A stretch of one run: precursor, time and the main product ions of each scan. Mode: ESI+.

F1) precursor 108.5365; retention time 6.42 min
m/z=105.013; relInt=100
m/z=96.007; relInt=48
m/z=90.903; relInt=33
m/z=87.007; relInt=43
m/z=86.004; relInt=41

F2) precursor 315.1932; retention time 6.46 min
m/z=315.190; relInt=100
m/z=301.091; relInt=3
m/z=296.918; relInt=3
m/z=293.898; relInt=3
m/z=292.962; relInt=6
m/z=290.171; relInt=5
m/z=290.026; relInt=4
m/z=284.927; relInt=5
m/z=277.924; relInt=6
m/z=277.213; relInt=4
m/z=276.919; relInt=7
m/z=273.178; relInt=4
m/z=271.925; relInt=7
m/z=266.956; relInt=4
m/z=262.933; relInt=5
m/z=258.868; relInt=5
m/z=257.098; relInt=6
m/z=243.908; relInt=7
m/z=226.913; relInt=3
m/z=225.066; relInt=6
m/z=203.036; relInt=7
m/z=198.960; relInt=6
m/z=186.921; relInt=6
m/z=158.926; relInt=4
m/z=149.059; relInt=66
m/z=115.959; relInt=5

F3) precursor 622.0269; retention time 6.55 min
m/z=622.033; relInt=100
m/z=579.962; relInt=8
m/z=574.762; relInt=7
m/z=568.681; relInt=7
m/z=560.383; relInt=10
m/z=557.823; relInt=8
m/z=513.294; relInt=8
m/z=501.252; relInt=7
m/z=499.800; relInt=7
m/z=498.481; relInt=7
m/z=466.323; relInt=7
m/z=460.744; relInt=7
m/z=459.756; relInt=7
m/z=423.424; relInt=10
m/z=403.747; relInt=7
m/z=380.932; relInt=10
m/z=380.823; relInt=7
m/z=349.962; relInt=7
m/z=348.856; relInt=11
m/z=336.880; relInt=6
m/z=331.952; relInt=8
m/z=304.873; relInt=8
m/z=302.188; relInt=7
m/z=263.959; relInt=6
m/z=247.932; relInt=7
m/z=243.938; relInt=8
m/z=230.928; relInt=7
m/z=212.918; relInt=7

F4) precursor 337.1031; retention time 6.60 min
m/z=337.104; relInt=100
m/z=335.217; relInt=4
m/z=331.213; relInt=4
m/z=330.940; relInt=5
m/z=314.981; relInt=3
m/z=311.228; relInt=11
m/z=296.917; relInt=13
m/z=296.133; relInt=8
m/z=295.331; relInt=7
m/z=294.725; relInt=7
m/z=292.902; relInt=5
m/z=281.076; relInt=4
m/z=277.909; relInt=9
m/z=272.897; relInt=9
m/z=270.891; relInt=4
m/z=268.065; relInt=4
m/z=231.064; relInt=6
m/z=229.112; relInt=5
m/z=223.140; relInt=6
m/z=206.992; relInt=6
m/z=176.028; relInt=5
m/z=174.901; relInt=5
m/z=164.044; relInt=6
m/z=162.012; relInt=8

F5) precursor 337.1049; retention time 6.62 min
m/z=335.220; relInt=46
m/z=335.025; relInt=26
m/z=317.948; relInt=43
m/z=317.161; relInt=52
m/z=310.082; relInt=50
m/z=308.910; relInt=100
m/z=307.898; relInt=26
m/z=298.181; relInt=59
m/z=295.140; relInt=48
m/z=294.909; relInt=46
m/z=289.139; relInt=33
m/z=278.904; relInt=39
m/z=277.944; relInt=39
m/z=276.914; relInt=57
m/z=260.873; relInt=52
m/z=259.041; relInt=72
m/z=252.903; relInt=57
m/z=234.961; relInt=35
m/z=224.893; relInt=50
m/z=220.964; relInt=50
m/z=216.872; relInt=50
m/z=200.892; relInt=26
m/z=80.947; relInt=52

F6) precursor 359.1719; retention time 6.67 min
m/z=359.172; relInt=100
m/z=354.184; relInt=10
m/z=341.242; relInt=8
m/z=338.181; relInt=7
m/z=337.212; relInt=8
m/z=335.162; relInt=7
m/z=311.059; relInt=11
m/z=301.250; relInt=8
m/z=294.010; relInt=7
m/z=293.051; relInt=26
m/z=280.929; relInt=7
m/z=279.146; relInt=7
m/z=278.146; relInt=8
m/z=269.861; relInt=6
m/z=266.911; relInt=6
m/z=262.920; relInt=9
m/z=250.107; relInt=7
m/z=249.007; relInt=7
m/z=237.066; relInt=8
m/z=192.921; relInt=7
m/z=191.021; relInt=12
m/z=188.035; relInt=7
m/z=165.085; relInt=9
m/z=163.158; relInt=8
m/z=156.033; relInt=15
m/z=149.016; relInt=11
m/z=132.015; relInt=12
m/z=97.029; relInt=7

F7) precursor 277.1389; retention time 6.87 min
m/z=277.141; relInt=100
m/z=265.017; relInt=16
m/z=257.960; relInt=10
m/z=254.963; relInt=37
m/z=253.008; relInt=24
m/z=252.942; relInt=12
m/z=241.075; relInt=11
m/z=241.037; relInt=13
m/z=234.951; relInt=39
m/z=229.999; relInt=13
m/z=210.969; relInt=15
m/z=207.176; relInt=11
m/z=198.956; relInt=11
m/z=194.908; relInt=19
m/z=191.023; relInt=12
m/z=184.073; relInt=13
m/z=167.024; relInt=15
m/z=165.051; relInt=12
m/z=158.995; relInt=20
m/z=156.037; relInt=25
m/z=152.936; relInt=11
m/z=149.013; relInt=34
m/z=147.032; relInt=33
m/z=135.116; relInt=14
m/z=134.946; relInt=13
m/z=132.024; relInt=14
m/z=85.027; relInt=14
m/z=84.959; relInt=14

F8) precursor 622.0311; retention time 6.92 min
m/z=622.028; relInt=100
m/z=619.270; relInt=9
m/z=560.740; relInt=6
m/z=553.851; relInt=8
m/z=540.011; relInt=8
m/z=525.863; relInt=9
m/z=524.807; relInt=7
m/z=522.286; relInt=7
m/z=519.009; relInt=6
m/z=506.828; relInt=6
m/z=497.845; relInt=12
m/z=492.974; relInt=7
m/z=476.855; relInt=6
m/z=465.290; relInt=7
m/z=464.879; relInt=8
m/z=439.414; relInt=6
m/z=434.506; relInt=7
m/z=352.945; relInt=8
m/z=329.954; relInt=7
m/z=310.932; relInt=6
m/z=310.838; relInt=6
m/z=288.917; relInt=7
m/z=265.935; relInt=10
m/z=254.928; relInt=9
m/z=227.969; relInt=7
m/z=224.968; relInt=6
m/z=199.151; relInt=7
m/z=168.082; relInt=6

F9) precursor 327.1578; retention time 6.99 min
m/z=327.155; relInt=100
m/z=325.223; relInt=11
m/z=311.184; relInt=12
m/z=311.005; relInt=10
m/z=304.007; relInt=19
m/z=302.022; relInt=15
m/z=298.282; relInt=15
m/z=297.109; relInt=39
m/z=296.145; relInt=13
m/z=285.109; relInt=14
m/z=284.324; relInt=13
m/z=272.104; relInt=11
m/z=271.956; relInt=19
m/z=271.097; relInt=39
m/z=269.910; relInt=12
m/z=255.066; relInt=14
m/z=246.085; relInt=10
m/z=244.067; relInt=9
m/z=241.052; relInt=12
m/z=239.075; relInt=32
m/z=229.047; relInt=21
m/z=227.077; relInt=9
m/z=217.055; relInt=10
m/z=213.064; relInt=10
m/z=174.028; relInt=11
m/z=168.049; relInt=9
m/z=141.069; relInt=10
m/z=100.989; relInt=12

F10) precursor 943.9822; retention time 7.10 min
m/z=943.991; relInt=100
m/z=927.277; relInt=8
m/z=888.964; relInt=13
m/z=862.625; relInt=9
m/z=829.666; relInt=11
m/z=819.105; relInt=9
m/z=813.559; relInt=8
m/z=808.597; relInt=12
m/z=800.795; relInt=8
m/z=798.467; relInt=12
m/z=784.372; relInt=8
m/z=782.706; relInt=10
m/z=772.610; relInt=10
m/z=768.601; relInt=8
m/z=767.772; relInt=8
m/z=747.939; relInt=8
m/z=705.673; relInt=10
m/z=644.997; relInt=7
m/z=613.169; relInt=8
m/z=611.699; relInt=8
m/z=588.757; relInt=9
m/z=546.798; relInt=19
m/z=508.750; relInt=10
m/z=485.075; relInt=8
m/z=428.859; relInt=8
m/z=406.811; relInt=10
m/z=295.217; relInt=9
m/z=152.955; relInt=13

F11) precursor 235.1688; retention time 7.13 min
m/z=235.171; relInt=100
m/z=227.965; relInt=2
m/z=213.951; relInt=2
m/z=211.986; relInt=3
m/z=211.955; relInt=6
m/z=206.976; relInt=3
m/z=198.936; relInt=4
m/z=196.014; relInt=4
m/z=192.935; relInt=3
m/z=179.109; relInt=14
m/z=172.896; relInt=3
m/z=158.925; relInt=4
m/z=117.996; relInt=2

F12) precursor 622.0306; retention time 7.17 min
m/z=622.032; relInt=100
m/z=596.781; relInt=7
m/z=575.117; relInt=6
m/z=553.467; relInt=8
m/z=541.008; relInt=6
m/z=540.032; relInt=9
m/z=539.986; relInt=6
m/z=520.826; relInt=6
m/z=512.034; relInt=7
m/z=498.787; relInt=6
m/z=479.320; relInt=8
m/z=478.960; relInt=6
m/z=476.983; relInt=6
m/z=474.119; relInt=7
m/z=449.842; relInt=7
m/z=439.887; relInt=11
m/z=426.448; relInt=10
m/z=425.807; relInt=6
m/z=410.832; relInt=6
m/z=408.830; relInt=6
m/z=393.982; relInt=7
m/z=362.868; relInt=6
m/z=349.972; relInt=6
m/z=338.889; relInt=8
m/z=271.931; relInt=7
m/z=271.808; relInt=8
m/z=268.988; relInt=7
m/z=227.913; relInt=6

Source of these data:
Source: Citrus sinensis
Mass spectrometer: maXis 4G
Preparation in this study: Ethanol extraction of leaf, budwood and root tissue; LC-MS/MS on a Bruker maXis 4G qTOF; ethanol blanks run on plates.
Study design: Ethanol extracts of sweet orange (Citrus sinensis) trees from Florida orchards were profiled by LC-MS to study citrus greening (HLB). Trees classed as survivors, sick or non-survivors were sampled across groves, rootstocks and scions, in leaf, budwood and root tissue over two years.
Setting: orchard grove
Material: Budwood
Disease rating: 3
Strain: Hamlin scion
Genotype: rootstock Swingle
Health: Sick
Extract: ethanol
Title: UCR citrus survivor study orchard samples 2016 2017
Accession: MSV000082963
